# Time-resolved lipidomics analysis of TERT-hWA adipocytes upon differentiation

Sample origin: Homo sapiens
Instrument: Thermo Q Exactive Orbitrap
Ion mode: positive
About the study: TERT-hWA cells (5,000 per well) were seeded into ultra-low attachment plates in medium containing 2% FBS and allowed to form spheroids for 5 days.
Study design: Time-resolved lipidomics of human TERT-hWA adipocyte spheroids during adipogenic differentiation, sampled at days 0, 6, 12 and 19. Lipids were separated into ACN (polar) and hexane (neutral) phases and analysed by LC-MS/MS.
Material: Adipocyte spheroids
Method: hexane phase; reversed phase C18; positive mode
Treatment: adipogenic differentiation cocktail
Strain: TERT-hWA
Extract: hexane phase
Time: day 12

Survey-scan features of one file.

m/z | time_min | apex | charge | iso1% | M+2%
416.2856 | 0.86 | 3.2e5 | - | - | -
281.1713 | 0.86 | 3.2e5 | - | - | -
296.2070 | 0.86 | 2.9e5 | - | - | -
290.2329 | 0.86 | 2.8e5 | - | - | -
280.2120 | 0.86 | 2.8e5 | - | - | -
370.2439 | 0.86 | 2.7e5 | - | - | -
326.1805 | 0.86 | 2.7e5 | - | - | -
252.1807 | 0.86 | 2.7e5 | - | - | -
356.1914 | 0.86 | 2.5e5 | - | - | -
280.2274 | 0.86 | 2.3e5 | - | - | -
260.1859 | 0.86 | 2.3e5 | - | - | -
310.2225 | 0.86 | 2.1e5 | - | - | -
310.1860 | 0.86 | 2.0e5 | - | - | -
306.2277 | 0.86 | 2.0e5 | - | - | -
269.1365 | 0.86 | 1.9e5 | - | - | -
399.2506 | 0.86 | 1.8e5 | - | - | -
295.2116 | 0.86 | 1.6e5 | - | - | -
253.2276 | 0.86 | 1.6e5 | - | - | -
264.2323 | 0.86 | 1.6e5 | - | - | -
326.2536 | 0.86 | 1.5e5 | - | - | -
266.1964 | 0.86 | 1.5e5 | - | - | -
288.2171 | 0.86 | 1.5e5 | - | - | -
348.1419 | 0.86 | 1.5e5 | - | - | -
260.1494 | 0.86 | 1.3e5 | - | - | -
257.1361 | 0.86 | 1.2e5 | - | - | -
320.2433 | 0.86 | 1.2e5 | - | - | -
288.1806 | 0.86 | 1.1e5 | - | - | -
293.1721 | 0.86 | 1.1e5 | - | - | -
354.2488 | 0.86 | 9.8e4 | - | - | -
324.2384 | 0.86 | 9.1e4 | - | - | -
262.1651 | 0.86 | 8.5e4 | - | - | -
295.1530 | 0.86 | 8.4e4 | - | - | -
324.2020 | 0.86 | 7.9e4 | - | - | -
265.1406 | 0.86 | 6.8e4 | - | - | -
276.2171 | 0.86 | 6.2e4 | - | - | -
280.1753 | 0.86 | 6.1e4 | - | - | -
265.1647 | 0.86 | 4.7e4 | - | - | -
284.9613 | 0.86 | 4.2e4 | - | - | -
299.1103 | 0.91 | 3.6e5 | - | - | -
442.3379 | 0.91 | 3.5e5 | - | - | -
369.2596 | 0.91 | 3.3e5 | - | - | -
336.2534 | 0.91 | 3.0e5 | - | - | -
278.1600 | 0.91 | 2.6e5 | - | - | -
300.1418 | 0.91 | 2.4e5 | - | - | -
302.1595 | 0.91 | 2.1e5 | - | - | -
294.1549 | 0.91 | 1.9e5 | - | - | -
293.1963 | 0.91 | 1.8e5 | - | - | -
350.2540 | 0.91 | 1.4e5 | - | - | -
322.2228 | 0.91 | 1.4e5 | - | - | -
282.2277 | 0.91 | 1.3e5 | - | - | -
272.2221 | 0.91 | 1.2e5 | - | - | -
368.2634 | 0.91 | 1.1e5 | - | - | -
251.2012 | 0.91 | 1.0e5 | - | - | -
443.2335 | 0.91 | 1.0e5 | - | - | -
327.1791 | 0.91 | 9.8e4 | - | - | -
308.2070 | 0.91 | 8.9e4 | - | - | -
338.2534 | 0.91 | 8.0e4 | - | - | -
295.2272 | 0.91 | 7.3e4 | - | - | -
274.1649 | 0.91 | 7.3e4 | - | - | -
258.2066 | 0.91 | 6.5e4 | - | - | -
276.1807 | 0.91 | 6.4e4 | - | - | -
366.2642 | 0.91 | 5.4e4 | - | - | -
308.1705 | 0.95 | 3.4e5 | - | - | -
400.3060 | 0.95 | 3.1e5 | - | - | -
500.3797 | 0.95 | 2.1e5 | - | - | -
330.1913 | 0.95 | 1.9e5 | - | - | -
294.2281 | 0.95 | 1.0e5 | - | - | -
292.1756 | 0.95 | 9.5e4 | - | - | -
320.2068 | 0.95 | 8.8e4 | - | - | -
290.1963 | 0.95 | 8.4e4 | - | - | -
372.2746 | 0.95 | 7.9e4 | - | - | -
426.3064 | 0.95 | 7.1e4 | - | - | -
306.1912 | 0.95 | 5.0e4 | - | - | -
286.1650 | 0.95 | 4.3e4 | - | - | -
360.2008 | 0.95 | 3.7e4 | - | - | -
375.3371 | 1.00 | 4.0e5 | - | - | -
294.2640 | 1.00 | 2.9e5 | - | - | -
460.2701 | 1.00 | 2.8e5 | - | - | -
331.0021 | 1.00 | 2.8e5 | - | - | -
300.2534 | 1.00 | 2.2e5 | - | - | -
558.4217 | 1.00 | 1.8e5 | - | - | -
384.3110 | 1.00 | 1.8e5 | - | - | -
376.0600 | 1.00 | 1.7e5 | - | - | -
299.1829 | 1.00 | 1.6e5 | - | - | -
304.1760 | 1.00 | 1.5e5 | - | - | -
332.2431 | 1.00 | 1.3e5 | - | - | -
256.1906 | 1.00 | 1.2e5 | - | - | -
340.2124 | 1.00 | 1.2e5 | - | - | -
253.1799 | 1.00 | 9.3e4 | - | - | -
330.2277 | 1.00 | 9.2e4 | - | - | -
272.1857 | 1.00 | 9.2e4 | - | - | -
386.2541 | 1.00 | 9.1e4 | - | - | -
270.2065 | 1.00 | 9.0e4 | - | - | -
272.2585 | 1.00 | 8.9e4 | - | - | -
304.2120 | 1.00 | 8.5e4 | - | - | -
330.2639 | 1.00 | 8.5e4 | - | - | -
298.2377 | 1.00 | 7.9e4 | - | - | -
344.2432 | 1.00 | 7.7e4 | - | - | -
346.2588 | 1.00 | 7.5e4 | - | - | -
284.2221 | 1.00 | 7.4e4 | - | - | -
253.1432 | 1.00 | 7.1e4 | - | - | -
318.2276 | 1.00 | 7.1e4 | - | - | -
376.2332 | 1.00 | 7.0e4 | - | - | -
302.2327 | 1.00 | 6.7e4 | - | - | -
332.2066 | 1.00 | 6.3e4 | - | - | -
255.1955 | 1.00 | 5.9e4 | - | - | -
350.2175 | 1.00 | 5.4e4 | - | - | -
326.2328 | 1.00 | 5.4e4 | - | - | -
360.2380 | 1.00 | 5.2e4 | - | - | -
338.2688 | 1.00 | 4.2e4 | - | - | -
388.2692 | 1.00 | 4.1e4 | - | - | -
344.2796 | 1.00 | 3.8e4 | - | - | -
313.1632 | 1.00 | 3.8e4 | - | - | -
393.2862 | 1.00 | 3.5e4 | - | - | -
390.2488 | 1.00 | 3.2e4 | - | - | -
266.2327 | 1.04 | 2.6e5 | - | - | -
290.2842 | 1.04 | 1.1e5 | - | - | -
346.2226 | 1.04 | 1.0e5 | - | - | -
288.2534 | 1.04 | 1.0e5 | - | - | -
308.7625 | 1.04 | 7.0e4 | - | - | -
356.3887 | 1.04 | 6.7e4 | - | - | -
250.8040 | 1.04 | 4.6e4 | - | - | -
424.6801 | 1.04 | 4.1e4 | - | - | -
332.3311 | 1.04 | 3.9e4 | - | - | -
333.2999 | 1.04 | 3.6e4 | - | - | -
527.4354 | 1.04 | 3.4e4 | - | - | -
396.7552 | 1.04 | 3.3e4 | - | - | -
287.2219 | 1.04 | 3.3e4 | - | - | -
355.2116 | 1.04 | 3.1e4 | - | - | -
644.4953 | 1.04 | 2.5e4 | - | - | -
409.3721 | 1.04 | 2.3e4 | - | - | -
301.1646 | 1.09 | 1.5e5 | - | - | -
323.1470 | 1.09 | 7.6e4 | - | - | -
384.6909 | 1.09 | 5.6e4 | - | - | -
310.7596 | 1.09 | 4.7e4 | - | - | -
600.4683 | 1.09 | 4.5e4 | - | - | -
395.3562 | 1.09 | 4.3e4 | - | - | -
440.6528 | 1.09 | 4.3e4 | - | - | -
266.7764 | 1.09 | 4.0e4 | - | - | -
380.6969 | 1.09 | 3.9e4 | - | - | -
291.8305 | 1.09 | 3.7e4 | - | - | -
366.7213 | 1.09 | 3.5e4 | - | - | -
363.1721 | 1.09 | 3.1e4 | - | - | -
351.3302 | 1.09 | 3.1e4 | - | - | -
482.6391 | 1.09 | 2.6e4 | - | - | -
321.2053 | 1.09 | 2.5e4 | - | - | -
268.7732 | 1.09 | 2.3e4 | - | - | -
324.7351 | 1.13 | 8.3e4 | - | - | -
382.6938 | 1.13 | 6.6e4 | - | - | -
322.7380 | 1.13 | 5.6e4 | - | - | -
283.1440 | 1.13 | 4.6e4 | - | - | -
306.7656 | 1.13 | 4.2e4 | - | - | -
442.6500 | 1.13 | 3.8e4 | - | - | -
264.7795 | 1.13 | 3.5e4 | - | - | -
426.6773 | 1.13 | 3.4e4 | - | - | -
289.8336 | 1.13 | 3.0e4 | - | - | -
252.8010 | 1.13 | 2.6e4 | - | - | -
402.7641 | 1.13 | 2.6e4 | - | - | -
307.8030 | 1.13 | 2.5e4 | - | - | -
454.7142 | 1.13 | 2.5e4 | - | - | -
400.7494 | 1.13 | 2.3e4 | - | - | -
484.6362 | 1.13 | 2.3e4 | - | - | -
498.6115 | 1.13 | 2.3e4 | - | - | -
444.6471 | 1.13 | 2.3e4 | - | - | -
305.8059 | 1.13 | 2.2e4 | - | - | -
342.7901 | 1.13 | 2.0e4 | - | - | -
438.6557 | 1.13 | 1.9e4 | - | - | -
558.5672 | 1.13 | 1.9e4 | - | - | -
376.2696 | 1.18 | 1.2e5 | - | - | -
274.2014 | 1.18 | 1.1e5 | - | - | -
326.7321 | 1.18 | 4.9e4 | - | - | -
353.1943 | 1.18 | 4.1e4 | - | - | -
368.8220 | 1.18 | 3.3e4 | - | - | -
267.9177 | 1.18 | 3.2e4 | - | - | -
514.6702 | 1.18 | 2.6e4 | - | - | -
331.2117 | 1.18 | 2.5e4 | - | - | -
524.6257 | 1.18 | 2.2e4 | - | - | -
342.8076 | 1.18 | 2.1e4 | - | - | -
342.2277 | 1.22 | 2.4e5 | - | - | -
328.1333 | 1.22 | 1.9e5 | - | - | -
370.2591 | 1.22 | 1.6e5 | 1 | 21 | -
351.2491 | 1.22 | 1.6e5 | - | - | -
314.2326 | 1.22 | 1.2e5 | - | - | -
269.1749 | 1.22 | 1.2e5 | - | - | -
400.2696 | 1.22 | 1.0e5 | - | - | -
279.1956 | 1.22 | 4.8e4 | - | - | -
456.7111 | 1.22 | 4.2e4 | - | - | -
283.2265 | 1.22 | 2.2e4 | - | - | -
316.2484 | 1.27 | 1.0e5 | - | - | -
271.1696 | 1.27 | 8.1e4 | - | - | -
315.1361 | 1.27 | 7.0e4 | - | - | -
324.2746 | 1.27 | 6.2e4 | - | - | -
257.0997 | 1.27 | 5.6e4 | - | - | -
254.8238 | 1.27 | 5.5e4 | - | - | -
307.2478 | 1.27 | 4.5e4 | - | - | -
259.1231 | 1.27 | 2.5e4 | - | - | -
432.6944 | 1.27 | 2.1e4 | - | - | -
404.2648 | 1.27 | 2.0e4 | - | - | -
322.2953 | 1.27 | 2.0e4 | - | - | -
658.4745 | 1.27 | 1.9e4 | - | - | -
275.1243 | 1.27 | 1.7e4 | - | - | -
526.6224 | 1.27 | 1.4e4 | - | - | -
300.2171 | 1.31 | 2.6e5 | 1 | 17 | -
372.1362 | 1.31 | 2.5e5 | 1 | 24 | -
327.0782 | 1.31 | 2.0e5 | 1 | 21 | -
283.1905 | 1.31 | 1.5e5 | - | - | -
328.2484 | 1.31 | 1.5e5 | - | - | -
306.2641 | 1.31 | 8.8e4 | - | - | -
402.2855 | 1.31 | 6.7e4 | - | - | -
314.7796 | 1.31 | 6.2e4 | - | - | -
290.7935 | 1.31 | 5.2e4 | - | - | -
344.1046 | 1.31 | 4.7e4 | - | - | -
296.1858 | 1.31 | 4.2e4 | - | - | -
258.8180 | 1.31 | 3.3e4 | - | - | -
565.3541 | 1.31 | 2.6e4 | - | - | -
356.2433 | 1.36 | 3.4e5 | 1 | 19 | -
323.2219 | 1.36 | 3.0e5 | - | - | -
368.2798 | 1.36 | 2.5e5 | 1 | 21 | -
316.2121 | 1.36 | 1.5e5 | - | - | -
382.3166 | 1.36 | 1.2e5 | - | - | -
282.8349 | 1.36 | 7.1e4 | - | - | -
299.1756 | 1.36 | 6.9e4 | - | - | -
267.1595 | 1.36 | 6.0e4 | - | - | -
368.2433 | 1.36 | 4.5e4 | - | - | -
265.1802 | 1.36 | 4.1e4 | - | - | -
364.3058 | 1.36 | 3.9e4 | - | - | -
290.1348 | 1.36 | 2.4e4 | - | - | -
790.5890 | 1.36 | 2.4e4 | - | - | -
516.6675 | 1.36 | 2.0e4 | - | - | -
380.2799 | 1.36 | 2.0e4 | - | - | -
346.0097 | 1.36 | 1.5e4 | - | - | -
370.2017 | 1.40 | 1.7e5 | 1 | 26 | -
325.1436 | 1.40 | 1.3e5 | - | - | -
334.2227 | 1.40 | 1.2e5 | - | - | -
362.2539 | 1.40 | 7.1e4 | - | - | -
398.7523 | 1.40 | 4.4e4 | - | - | -
292.1504 | 1.40 | 2.7e4 | - | - | -
266.2118 | 1.45 | 1.3e5 | - | - | -
292.7906 | 1.45 | 3.1e4 | - | - | -
456.2306 | 1.45 | 3.1e4 | - | - | -
304.3002 | 1.45 | 2.8e4 | - | - | -
390.2853 | 1.45 | 2.6e4 | - | - | -
362.2172 | 1.45 | 2.5e4 | - | - | -
346.2955 | 1.45 | 2.4e4 | - | - | -
422.7695 | 1.45 | 2.1e4 | - | - | -
499.3149 | 1.45 | 1.9e4 | - | - | -
384.2748 | 1.49 | 3.4e5 | 1 | 25 | -
388.2122 | 1.49 | 1.9e5 | - | - | -
350.2691 | 1.49 | 1.5e5 | - | - | -
308.2222 | 1.49 | 1.3e5 | - | - | -
299.1619 | 1.49 | 1.1e5 | - | - | -
338.7965 | 1.49 | 7.3e4 | - | - | -
364.8105 | 1.49 | 4.1e4 | - | - | -
378.9295 | 1.49 | 3.1e4 | - | - | -
348.7524 | 1.49 | 3.0e4 | - | - | -
398.2543 | 1.49 | 2.7e4 | - | - | -
310.2379 | 1.49 | 2.6e4 | - | - | -
416.3739 | 1.49 | 1.7e4 | - | - | -
382.2590 | 1.53 | 3.9e5 | - | - | -
339.2169 | 1.53 | 3.4e5 | - | - | -
354.2279 | 1.53 | 2.0e5 | - | - | -
337.2012 | 1.53 | 1.6e5 | - | - | -
366.2640 | 1.53 | 6.0e4 | - | - | -
273.8613 | 1.53 | 5.9e4 | - | - | -
338.2326 | 1.53 | 5.7e4 | - | - | -
406.7845 | 1.53 | 3.3e4 | - | - | -
265.2164 | 1.58 | 1.3e5 | - | - | -
325.2010 | 1.58 | 1.1e5 | - | - | -
280.8380 | 1.58 | 1.1e5 | - | - | -
378.3214 | 1.58 | 7.1e4 | - | - | -
340.2845 | 1.58 | 5.2e4 | - | - | -
258.2430 | 1.58 | 3.7e4 | - | - | -
408.7080 | 1.58 | 3.6e4 | - | - | -
358.2597 | 1.58 | 3.6e4 | - | - | -
259.1232 | 1.58 | 3.3e4 | - | - | -
374.7659 | 1.58 | 2.6e4 | - | - | -
386.2331 | 1.62 | 4.1e5 | 1 | 36 | -
400.2118 | 1.62 | 2.1e5 | - | - | -
400.2482 | 1.62 | 1.9e5 | - | - | -
414.2645 | 1.62 | 1.6e5 | - | - | -
265.1437 | 1.62 | 1.3e5 | - | - | -
401.2435 | 1.62 | 9.7e4 | - | - | -
340.7935 | 1.62 | 8.0e4 | - | - | -
251.2007 | 1.62 | 8.0e4 | - | - | -
428.3014 | 1.62 | 6.7e4 | - | - | -
406.1386 | 1.62 | 6.2e4 | - | - | -
406.7107 | 1.62 | 5.3e4 | - | - | -
284.8701 | 1.67 | 1.3e5 | - | - | -
284.8497 | 1.67 | 8.2e4 | - | - | -
287.2006 | 1.67 | 4.6e4 | - | - | -
336.8516 | 1.67 | 4.5e4 | - | - | -
289.2163 | 1.67 | 3.8e4 | - | - | -
952.6786 | 1.67 | 3.4e4 | - | - | -
358.2201 | 1.71 | 1.4e5 | - | - | -
529.3826 | 1.71 | 7.5e4 | 2 | 59 | -
258.9804 | 1.71 | 6.7e4 | - | - | -
286.2743 | 1.71 | 5.8e4 | - | - | -
268.8646 | 1.71 | 4.3e4 | - | - | -
286.9489 | 1.71 | 3.0e4 | - | - | -
316.9390 | 1.71 | 3.0e4 | - | - | -
352.7843 | 1.71 | 2.2e4 | - | - | -
281.8429 | 1.71 | 1.8e4 | - | - | -
485.3567 | 1.76 | 1.5e5 | 2 | 43 | -
507.3697 | 1.76 | 1.3e5 | - | - | -
269.2111 | 1.76 | 9.7e4 | - | - | -
384.2380 | 1.76 | 6.5e4 | - | - | -
492.3173 | 1.80 | 1.3e5 | - | - | -
330.2193 | 1.80 | 1.2e5 | 1 | 24 | -
464.2860 | 1.80 | 9.0e4 | - | - | -
324.2375 | 1.80 | 6.2e4 | - | - | -
368.2926 | 1.80 | 5.5e4 | - | - | -
908.6516 | 1.80 | 4.7e4 | - | - | -
284.8376 | 1.80 | 3.9e4 | - | - | -
430.3169 | 1.80 | 3.8e4 | - | - | -
302.1882 | 1.80 | 3.8e4 | - | - | -
330.2640 | 1.80 | 3.8e4 | - | - | -
285.1619 | 1.80 | 3.7e4 | - | - | -
293.2111 | 1.80 | 3.0e4 | - | - | -
290.2327 | 1.80 | 2.6e4 | - | - | -
350.7492 | 1.80 | 2.4e4 | - | - | -
254.1964 | 1.80 | 2.3e4 | - | - | -
358.7807 | 1.80 | 1.8e4 | - | - | -
304.2635 | 1.85 | 3.5e5 | 1 | 23 | -
378.2490 | 1.85 | 2.8e5 | 1 | 24 | -
361.2223 | 1.85 | 2.7e5 | - | - | -
441.3301 | 1.85 | 2.3e5 | 2 | 55 | -
383.2044 | 1.85 | 2.1e5 | - | - | -
463.3433 | 1.85 | 1.8e5 | 2 | 51 | -
317.1152 | 1.85 | 1.2e5 | - | - | -
864.6256 | 1.85 | 1.0e5 | 1 | 47 | -
306.8519 | 1.85 | 6.8e4 | - | - | -
352.2486 | 1.85 | 6.7e4 | - | - | -
310.2015 | 1.85 | 6.4e4 | - | - | -
257.2114 | 1.85 | 4.2e4 | - | - | -
354.2648 | 1.85 | 3.9e4 | - | - | -
326.2329 | 1.85 | 3.6e4 | - | - | -
702.5003 | 1.85 | 3.5e4 | - | - | -
328.8199 | 1.85 | 3.0e4 | - | - | -
296.8628 | 1.85 | 2.7e4 | - | - | -
270.8616 | 1.85 | 2.6e4 | - | - | -
348.7522 | 1.85 | 2.6e4 | - | - | -
316.7765 | 1.85 | 2.4e4 | - | - | -
285.3348 | 1.85 | 2.3e4 | - | - | -
286.9583 | 1.85 | 2.1e4 | - | - | -
280.2485 | 1.85 | 2.0e4 | - | - | -
324.8084 | 1.85 | 1.9e4 | - | - | -
382.8374 | 1.85 | 1.8e4 | - | - | -
304.2486 | 1.89 | 3.8e5 | 1 | 19 | -
444.3091 | 1.89 | 3.1e5 | 1 | 24 | -
419.3170 | 1.89 | 2.4e5 | 2 | 36 | -
820.5997 | 1.89 | 1.6e5 | 1 | 45 | -
318.2429 | 1.89 | 1.2e5 | - | - | -
276.2173 | 1.89 | 6.8e4 | - | - | -
301.2932 | 1.89 | 3.0e4 | - | - | -
292.1503 | 1.89 | 2.5e4 | - | - | -
388.2545 | 1.89 | 2.4e4 | - | - | -
346.0096 | 1.89 | 2.3e4 | - | - | -
321.2425 | 1.89 | 2.1e4 | - | - | -
776.5734 | 1.93 | 2.8e5 | 1 | 47 | -
273.1851 | 1.93 | 2.2e5 | 1 | 18 | -
336.1956 | 1.93 | 7.4e4 | - | - | -
658.4744 | 1.93 | 6.2e4 | 1 | 41 | -
397.3040 | 1.93 | 5.3e4 | - | - | -
488.3588 | 1.93 | 3.6e4 | - | - | -
300.8223 | 1.93 | 2.6e4 | - | - | -
378.9295 | 1.93 | 2.3e4 | - | - | -
286.8339 | 1.93 | 2.3e4 | - | - | -
267.2319 | 1.93 | 2.0e4 | - | - | -
368.8098 | 1.93 | 1.7e4 | - | - | -
274.1647 | 1.93 | 1.6e4 | - | - | -
386.2906 | 1.98 | 1.7e5 | 1 | 21 | -
614.4479 | 1.98 | 8.5e4 | 1 | 38 | -
277.2162 | 1.98 | 6.7e4 | - | - | -
344.2797 | 1.98 | 2.8e4 | - | - | -
396.3327 | 1.98 | 2.3e4 | - | - | -
372.3111 | 1.98 | 2.2e4 | - | - | -
570.4220 | 2.03 | 1.3e5 | 1 | 33 | -
300.9924 | 2.03 | 8.5e4 | - | - | -
400.3067 | 2.03 | 4.8e4 | - | - | -
352.3062 | 2.03 | 4.7e4 | - | - | -
444.3322 | 2.03 | 4.2e4 | - | - | -
394.2589 | 2.03 | 3.6e4 | - | - | -
766.5315 | 2.03 | 3.5e4 | - | - | -
299.2005 | 2.03 | 2.1e4 | - | - | -
257.1902 | 2.03 | 2.0e4 | - | - | -
388.3422 | 2.03 | 1.7e4 | - | - | -
414.1833 | 2.07 | 1.8e5 | - | - | -
526.3958 | 2.07 | 1.6e5 | 1 | 32 | -
264.2535 | 2.07 | 8.4e4 | - | - | -
722.5054 | 2.07 | 7.4e4 | 1 | 40 | -
310.2376 | 2.07 | 3.7e4 | - | - | -
340.2120 | 2.07 | 2.2e4 | - | - | -
482.3694 | 2.11 | 2.1e5 | 1 | 26 | -
678.4792 | 2.11 | 1.5e5 | 1 | 34 | -
291.2532 | 2.11 | 9.6e4 | - | - | -
322.2953 | 2.11 | 7.0e4 | - | - | -
291.1954 | 2.11 | 7.0e4 | - | - | -
284.2221 | 2.11 | 6.2e4 | - | - | -
313.2567 | 2.11 | 3.2e4 | - | - | -
309.2832 | 2.11 | 2.4e4 | - | - | -
